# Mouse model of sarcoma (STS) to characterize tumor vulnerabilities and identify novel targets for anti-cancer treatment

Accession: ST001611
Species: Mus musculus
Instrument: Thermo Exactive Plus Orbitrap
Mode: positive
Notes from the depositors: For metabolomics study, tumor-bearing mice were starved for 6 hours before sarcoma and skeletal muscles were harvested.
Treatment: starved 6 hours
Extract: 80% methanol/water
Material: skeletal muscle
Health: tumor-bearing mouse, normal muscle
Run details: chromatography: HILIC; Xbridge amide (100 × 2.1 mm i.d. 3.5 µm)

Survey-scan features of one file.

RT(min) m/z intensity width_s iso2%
7.12 123.040 6.9e4 16 -
7.12 352.244 6.7e4 5 -
7.12 85.028 6.7e4 8 -
7.12 258.144 6.3e4 6 -
7.12 194.022 5.3e4 8 -
7.12 151.058 5.0e4 8 -
7.12 96.078 4.9e4 6 -
7.12 202.075 4.9e4 6 -
7.12 564.426 4.7e4 8 -
7.12 157.975 4.4e4 10 -
7.12 102.009 3.1e4 16 -
7.12 206.016 2.8e4 5 -
7.14 125.025 3.5e5 13 -
7.14 82.998 1.4e5 13 -
7.14 82.014 9.1e4 13 -
7.14 141.139 9.0e4 14 -
7.14 184.046 5.6e4 13 -
7.14 213.054 5.5e4 9 -
7.14 102.968 5.5e4 17 -
7.14 311.197 5.4e4 8 -
7.14 322.107 3.2e4 5 -
7.14 112.978 2.9e4 17 -
7.14 83.999 2.7e4 13 -
7.14 85.076 2.6e4 9 -
7.14 199.002 2.3e4 22 -
7.16 244.177 1.1e5 5 -
7.16 166.055 7.5e4 18 -
7.16 223.108 4.1e4 5 -
7.16 200.023 3.9e4 5 -
7.16 158.997 3.6e4 8 -
7.16 161.030 3.1e4 14 -
7.18 207.029 2.1e5 4 -
7.18 246.134 1.2e5 6 -
7.18 203.139 5.4e4 5 -
7.20 178.086 1.7e5 6 -
7.20 191.016 1.5e5 7 -
7.20 229.155 1.4e5 20 -
7.20 330.010 1.2e5 5 -
7.20 648.062 9.9e4 10 -
7.20 179.005 8.1e4 5 -
7.20 125.107 5.6e4 19 -
7.22 160.076 2.9e5 5 -
7.22 186.112 1.8e5 5 -
7.22 153.033 1.5e5 5 -
7.22 293.059 1.3e5 5 -
7.22 832.578 1.2e5 6 -
7.22 887.099 1.1e5 8 -
7.24 505.058 3.9e5 8 -
7.24 255.028 2.3e5 9 -
7.24 564.075 2.1e5 8 -
7.24 824.592 1.8e5 6 -
7.24 150.000 1.6e5 9 -
7.24 379.050 1.5e5 5 -
7.24 83.454 1.2e5 6 -
7.24 643.108 1.1e5 7 -
7.24 414.566 5.2e4 8 -
7.24 507.140 5.1e4 7 -
7.24 708.562 4.7e4 8 -
7.24 512.052 4.7e4 7 -
7.26 80.964 5.1e5 9 -
7.26 884.624 5.0e5 7 33
7.26 822.618 4.2e5 6 -
7.26 885.124 2.4e5 7 -
7.26 762.083 1.7e5 7 -
7.26 130.017 1.6e5 8 -
7.26 572.088 1.4e5 7 -
7.26 376.026 1.2e5 8 -
7.26 254.030 7.5e4 5 -
7.26 770.072 5.7e4 6 -
7.26 76.620 5.2e4 6 -
7.26 645.553 4.6e4 8 -
7.26 90.400 4.1e4 5 -
7.28 501.567 2.1e5 6 -
7.28 332.518 2.1e5 9 -
7.28 130.022 2.1e5 10 -
7.28 97.345 1.9e5 7 -
7.28 129.014 1.9e5 9 -
7.28 830.630 1.8e5 6 -
7.28 158.154 1.7e5 6 -
7.28 108.996 1.5e5 7 -
7.28 220.082 5.7e4 11 -
7.28 109.009 5.4e4 9 -
7.28 637.571 5.1e4 7 -
7.28 888.095 4.7e4 7 -
7.28 458.034 4.4e4 8 -
7.29 147.044 5.3e5 8 -
7.29 523.050 5.0e5 10 -
7.29 635.593 5.0e5 8 -
7.29 307.096 4.8e5 7 -
7.29 91.054 4.1e5 7 -
7.29 163.978 3.8e5 10 -
7.29 396.023 2.4e5 9 -
7.29 95.049 2.1e5 7 -
7.29 775.073 2.0e5 9 -
7.29 637.070 1.8e5 9 -
7.29 893.136 1.8e5 6 -
7.29 645.054 1.7e5 8 -
7.29 393.078 1.7e5 7 -
7.29 699.576 1.7e5 10 -
7.29 255.037 1.6e5 6 -
7.29 509.580 1.5e5 7 -
7.29 109.011 1.3e5 7 -
7.29 565.073 1.2e5 5 -
7.29 270.512 5.6e4 9 -
7.29 763.583 4.8e4 8 -
7.29 96.996 4.7e4 8 -
7.29 97.343 3.8e4 7 -
7.29 399.036 3.3e4 8 -
7.31 388.035 4.9e5 10 -
7.31 148.097 4.5e5 6 -
7.31 273.019 3.2e5 10 -
7.31 447.347 3.0e5 10 -
7.31 574.560 2.8e5 9 14
7.31 457.533 2.2e5 3 -
7.31 557.126 2.1e5 7 -
7.31 743.160 2.0e5 5 -
7.31 582.548 2.0e5 11 -
7.31 700.576 1.5e5 9 -
7.31 707.563 1.3e5 8 -
7.31 119.016 1.1e5 6 -
7.31 774.079 1.1e5 11 -
7.31 368.116 1.1e5 5 -
7.31 575.061 9.7e4 6 -
7.31 276.101 9.6e4 6 -
7.31 539.022 9.4e4 9 -
7.33 273.006 5.1e5 11 -
7.33 288.984 4.7e5 13 -
7.33 241.204 3.1e5 6 -
7.33 618.145 3.0e5 6 -
7.33 141.066 2.8e5 7 -
7.33 247.058 2.2e5 6 -
7.33 181.980 1.9e5 10 -
7.33 400.017 1.8e5 11 -
7.33 306.994 1.3e5 6 -
7.33 291.017 1.2e5 5 -
7.33 314.033 1.2e5 7 -
7.33 271.008 1.1e5 5 -
7.33 415.994 1.1e5 10 -
7.33 132.077 9.7e4 3 -
7.33 275.003 8.1e4 11 -
7.35 241.086 2.9e5 7 -
7.35 342.239 1.6e5 8 -
7.35 207.028 1.6e5 6 -
7.35 491.115 1.4e5 3 -
7.35 230.045 1.4e5 9 -
7.35 616.129 9.2e4 3 -
7.37 200.077 1.1e5 5 -
7.37 88.087 9.7e4 5 -
7.39 145.050 5.3e5 8 -
7.39 167.032 3.4e5 6 -
7.39 84.081 3.2e5 7 -
7.39 274.093 1.7e5 6 -
7.39 116.075 1.6e5 6 -
7.39 253.118 1.2e5 6 -
7.39 321.202 1.1e5 6 -
7.39 216.055 1.0e5 7 -
7.39 288.111 5.2e4 5 -
7.41 214.039 3.9e5 6 -
7.41 286.114 3.8e5 6 -
7.41 198.062 2.8e5 6 -
7.41 242.079 2.8e5 5 -
7.41 302.091 2.4e5 5 -
7.41 116.067 2.0e5 6 -
7.41 360.195 1.4e5 9 -
7.41 117.068 1.1e5 6 -
7.41 166.055 7.4e4 14 -
7.43 125.025 4.2e5 12 -
7.43 453.069 5.5e4 6 -
7.43 197.059 4.4e4 7 -
7.43 182.048 3.8e4 6 -
7.45 198.098 4.5e5 10 -
7.45 267.111 4.2e5 6 -
7.45 327.123 1.3e5 6 -
7.45 311.146 1.0e5 5 -
7.45 469.048 8.0e4 7 -
7.47 181.029 3.1e5 19 -
7.47 588.111 2.9e5 6 -
7.47 82.998 2.3e5 14 -
7.47 184.046 1.4e5 13 -
7.47 221.042 1.2e5 6 -
7.47 130.098 1.1e5 6 -
7.47 100.112 8.7e4 12 -
7.47 242.114 8.4e4 6 -
7.47 254.081 8.2e4 5 -
7.47 289.120 6.3e4 5 -
7.47 346.234 5.1e4 5 -
7.47 313.144 4.6e4 18 -
7.47 172.153 3.7e4 20 -
7.47 158.129 3.0e4 13 -
7.49 143.019 3.1e5 9 13
7.49 116.986 3.0e5 16 -
7.49 143.036 2.3e5 11 -
7.49 101.008 2.0e5 14 23
7.49 158.997 1.7e5 10 -
7.49 144.139 1.5e5 18 -
7.49 524.096 9.1e4 5 -
7.49 161.030 9.1e4 9 -
7.49 358.074 8.9e4 5 -
7.49 262.552 8.5e4 5 -
7.49 180.979 8.0e4 11 -
7.49 156.042 7.7e4 6 -
7.49 174.124 7.2e4 6 -
7.49 147.048 6.6e4 7 -
7.49 130.123 6.5e4 12 -
7.49 164.074 6.1e4 6 -
7.49 113.107 5.7e4 12 -
7.49 259.092 5.6e4 7 -
7.49 112.979 5.5e4 12 -
7.49 157.975 4.7e4 13 -
7.49 201.016 4.4e4 11 -
7.49 296.145 4.4e4 16 -
7.49 344.164 3.6e4 6 -
7.49 125.083 3.5e4 5 -
7.49 192.160 3.3e4 13 -
7.49 183.086 3.2e4 5 -
7.49 104.992 3.1e4 7 -
7.49 156.150 3.0e4 9 -
7.49 282.013 2.9e4 9 -
7.49 147.113 2.6e4 5 -
7.51 85.029 3.6e5 6 -
7.51 86.097 2.5e5 12 -
7.51 101.071 2.3e5 21 -
7.51 180.087 1.7e5 9 -
7.51 249.147 1.5e5 5 -
7.51 263.073 9.7e4 6 -
7.51 146.165 9.1e4 9 -
7.51 270.132 8.6e4 5 -
7.51 244.178 7.9e4 5 -
7.51 277.090 7.8e4 5 -
7.51 200.023 7.4e4 13 -
7.51 189.124 7.3e4 18 -
7.51 244.080 6.5e4 5 -
7.51 110.071 6.5e4 11 -
7.51 177.007 6.2e4 10 -
7.51 159.028 5.5e4 5 -
7.51 242.153 5.4e4 7 -
7.51 263.138 5.2e4 5 -
7.51 162.149 4.7e4 10 -
7.51 104.107 4.1e4 11 -
7.51 155.975 3.5e4 13 -
7.51 97.076 2.7e4 11 -
7.53 328.057 3.7e5 6 -
7.53 102.091 3.6e5 25 -
7.53 223.001 3.0e5 9 -
7.53 344.032 2.7e5 5 -
7.53 115.087 2.3e5 9 -
7.53 666.133 2.2e5 5 -
7.53 113.000 1.6e5 11 -
7.53 786.165 1.4e5 5 -
7.53 176.056 1.4e5 5 -
7.53 125.108 1.4e5 14 -
7.53 170.012 1.3e5 7 -
7.53 418.157 1.2e5 7 -
7.53 122.081 1.2e5 10 -
7.53 281.004 1.1e5 6 -
7.53 134.045 9.0e4 5 -
7.53 85.076 8.7e4 12 -
7.53 102.968 8.2e4 16 -
7.53 175.119 7.7e4 7 -
7.53 177.033 5.7e4 10 -
7.53 119.019 5.5e4 11 -
7.53 97.991 4.5e4 11 -
7.53 100.024 4.2e4 6 -
7.53 124.007 4.0e4 5 -
7.53 183.062 3.8e4 12 -
7.53 148.133 3.3e4 11 -
7.53 134.997 2.1e4 9 -
7.55 535.165 4.7e5 4 -
7.55 97.028 2.6e5 10 -
7.55 125.026 2.5e5 10 -
7.55 288.065 2.4e5 6 -
7.55 344.092 2.1e5 5 -
7.55 132.066 1.8e5 7 -
7.55 269.125 1.6e5 6 -
7.55 122.027 1.1e5 10 -
7.55 148.097 1.1e5 11 -
7.55 310.114 1.0e5 10 -
7.55 192.087 1.0e5 6 -
7.55 274.092 1.0e5 6 -
7.55 246.091 1.0e5 6 -
7.55 269.161 9.8e4 5 -
7.55 160.046 9.5e4 10 -
7.55 142.134 8.5e4 14 -
7.55 326.066 7.4e4 5 -
7.55 261.145 7.3e4 13 -
7.55 82.014 7.2e4 19 -
7.55 127.050 7.1e4 11 -
7.55 457.112 5.6e4 6 -
7.55 181.109 5.3e4 8 -
7.55 255.108 5.2e4 6 -
7.55 292.103 4.8e4 5 -
7.55 154.045 4.3e4 13 -
7.55 260.088 4.2e4 5 -
7.55 85.065 4.0e4 11 -
7.55 73.076 3.9e4 6 -
7.55 143.118 3.8e4 13 -
7.55 222.113 3.8e4 7 -
7.55 279.159 3.6e4 16 -
7.55 289.176 3.4e4 5 -
7.55 156.077 3.4e4 10 -
7.55 119.084 3.2e4 13 -
7.55 217.118 3.0e4 7 -
7.55 100.971 2.5e4 14 -
7.55 354.286 2.1e4 10 -
7.57 246.038 3.4e5 7 -
7.57 229.011 3.4e5 7 -
7.57 288.075 2.7e5 11 -
7.57 127.033 1.9e5 7 -
7.57 231.094 1.1e5 5 -
7.57 247.129 1.0e5 10 -
7.57 213.124 9.7e4 11 -
7.57 216.123 6.5e4 7 -
7.57 162.076 6.4e4 8 -
7.57 246.109 5.1e4 8 -
7.57 158.045 4.4e4 6 -
7.59 246.145 4.1e5 7 -
7.59 183.044 3.9e5 7 -
7.59 333.087 3.8e5 6 -
7.59 272.126 3.7e5 6 -
7.59 577.159 2.8e5 5 -
7.59 270.065 2.1e5 5 -
7.59 84.044 1.9e5 5 -
7.59 255.065 1.4e5 6 -
7.59 404.028 1.4e5 6 -
7.59 256.093 1.2e5 6 -
7.59 806.570 1.2e5 8 -
7.59 154.017 1.1e5 5 -
7.59 152.048 1.1e5 12 -
7.59 157.061 9.9e4 10 -
7.59 298.098 7.6e4 12 -
7.59 349.118 7.6e4 9 -
7.59 239.114 7.4e4 5 -
7.59 240.098 6.8e4 6 -
7.59 322.106 6.7e4 4 -
7.59 184.074 5.9e4 7 -
7.59 582.063 5.9e4 5 -
7.59 111.055 5.6e4 14 -
7.59 170.097 5.6e4 13 -
7.59 95.060 5.4e4 10 -
7.59 258.110 5.4e4 7 -
7.59 180.102 5.4e4 5 -
7.59 786.599 4.9e4 6 -
7.59 194.103 4.2e4 5 -
7.59 244.093 4.0e4 5 -
7.59 178.036 3.8e4 11 -
7.59 190.108 3.6e4 5 -
7.59 226.083 3.5e4 6 -
7.59 128.082 3.2e4 10 -
7.59 102.066 2.7e4 8 -
7.61 834.601 4.8e5 7 18
7.61 215.139 4.6e5 13 -
7.61 74.071 4.1e5 8 -
7.61 154.134 3.7e5 6 -
7.61 251.070 3.1e5 5 -
7.61 84.081 3.1e5 16 -
7.61 227.139 2.9e5 7 -
7.61 87.016 2.5e5 6 -
7.61 734.570 2.5e5 8 -
7.61 386.028 2.1e5 6 -
7.61 180.069 2.0e5 6 -
7.61 427.044 1.9e5 6 -
7.61 146.093 1.7e5 8 -
7.61 188.128 1.6e5 13 -
7.61 758.570 1.6e5 7 -
7.61 370.040 1.3e5 6 -
7.61 164.092 1.3e5 6 -
7.61 430.062 1.2e5 5 -
7.61 810.601 1.1e5 9 -
7.61 155.011 1.1e5 5 -
7.61 465.150 1.0e5 5 -
7.61 782.569 1.0e5 13 -
7.61 131.118 9.8e4 13 -
7.61 127.123 7.8e4 12 -
7.61 137.059 6.6e4 6 -
7.61 784.585 6.4e4 8 -
7.61 112.087 6.3e4 12 -
7.61 116.995 5.9e4 5 -
7.61 322.188 4.7e4 6 -
7.61 177.087 4.6e4 7 -
7.61 500.058 4.5e4 4 -
7.61 172.097 4.4e4 10 -
7.61 232.129 4.1e4 7 -
7.61 266.089 4.1e4 7 -
7.61 306.243 4.1e4 11 -
7.61 87.267 3.9e4 5 -
7.61 96.044 3.6e4 11 -
7.61 371.316 3.3e4 13 -
7.61 213.160 2.9e4 14 -
7.63 204.087 3.1e5 5 -
7.63 252.145 2.5e5 11 -
7.63 195.003 2.1e5 6 -
7.63 114.055 1.9e5 9 -
7.63 345.035 1.7e5 7 -
7.63 140.011 1.6e5 7 -
7.63 188.032 1.6e5 6 -
7.63 100.989 1.2e5 5 -
7.63 152.995 1.2e5 5 -
7.63 290.088 1.2e5 5 -
7.63 186.076 1.0e5 5 -
7.63 124.087 9.6e4 18 -
